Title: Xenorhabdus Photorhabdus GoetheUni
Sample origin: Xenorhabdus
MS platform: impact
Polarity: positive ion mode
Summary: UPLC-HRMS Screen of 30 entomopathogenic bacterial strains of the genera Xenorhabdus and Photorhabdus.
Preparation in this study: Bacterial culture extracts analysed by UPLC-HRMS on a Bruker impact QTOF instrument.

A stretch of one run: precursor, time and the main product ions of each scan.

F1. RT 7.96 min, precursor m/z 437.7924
VS, above 70% of base peak: 142.085 | S, 30-70%: 114.090; 134.094; 168.102; 295.201 | M, 10-30%: 140.105; 182.117; 213.161; 227.177; 244.167; 281.185; 300.710; 374.244; 381.253

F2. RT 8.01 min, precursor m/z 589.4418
VS, above 70% of base peak: 142.085 | S, 30-70%: 114.090 | M, 10-30%: 227.175; 303.171; 326.243; 388.259 | W, below 10%: 102.066; 115.093; 133.086; 134.094; 151.085; 177.112; 244.130; 389.266

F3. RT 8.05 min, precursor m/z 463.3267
VS, above 70% of base peak: 142.085; 326.243 | S, 30-70%: 114.090; 134.095; 213.160; 276.709 | M, 10-30%: 124.079; 190.086; 220.169; 227.174; 244.134; 327.245; 406.786; 463.329

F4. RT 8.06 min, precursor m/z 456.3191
VS, above 70% of base peak: 375.779 | S, 30-70%: 213.160; 269.701; 307.719; 319.237; 376.278; 388.260; 456.319 | M, 10-30%: 114.091; 134.095; 142.086; 312.228; 326.244; 425.314

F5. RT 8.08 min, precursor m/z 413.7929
VS, above 70% of base peak: 276.709; 333.252 | S, 30-70%: 142.085; 220.168; 326.243; 333.753 | M, 10-30%: 114.090; 134.095; 196.133; 213.160; 277.211; 413.794 | W, below 10%: 185.163; 327.247

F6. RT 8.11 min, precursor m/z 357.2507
VS, above 70% of base peak: 220.168; 326.243 | S, 30-70%: 134.095; 144.064; 276.709 | M, 10-30%: 114.089; 142.084; 150.128; 185.165; 196.133; 213.159; 254.248; 277.210; 357.254

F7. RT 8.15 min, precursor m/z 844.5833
VS, above 70% of base peak: 326.243 | S, 30-70%: 439.327; 552.411 | M, 10-30%: 196.133; 213.159; 327.247; 440.330 | W, below 10%: 142.085; 185.165; 227.175; 328.249; 441.332; 553.414; 713.496

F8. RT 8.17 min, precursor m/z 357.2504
VS, above 70% of base peak: 357.252 | S, 30-70%: 276.710; 326.244 | M, 10-30%: 134.094; 142.084; 220.169; 355.310 | W, below 10%: 185.163; 196.134; 213.160; 254.243; 277.206; 327.245; 340.297

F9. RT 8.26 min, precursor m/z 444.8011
VS, above 70% of base peak: 142.085; 441.299 | S, 30-70%: 114.090; 168.102; 213.159; 326.243 | M, 10-30%: 134.094; 140.104; 182.120; 190.085; 196.133; 227.177; 380.256; 388.254

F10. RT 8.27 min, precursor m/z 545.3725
VS, above 70% of base peak: 364.240; 444.782; 501.324 | S, 30-70%: 124.079; 133.085; 177.112; 364.742; 445.283; 501.826; 545.374 | M, 10-30%: 102.066; 146.093; 258.163; 365.244

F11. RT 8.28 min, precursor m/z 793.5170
VS, above 70% of base peak: 142.085 | S, 30-70%: 114.090; 388.258; 501.343 | M, 10-30%: 133.084; 196.132; 255.170; 275.176; 502.342 | W, below 10%: 115.093; 168.104; 326.243; 338.208; 389.261

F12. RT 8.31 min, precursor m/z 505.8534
VS, above 70% of base peak: 133.084; 142.085; 168.102; 380.254 | S, 30-70%: 102.066; 114.089; 124.079; 134.095; 213.159; 281.186; 321.713; 326.243; 357.250; 402.255
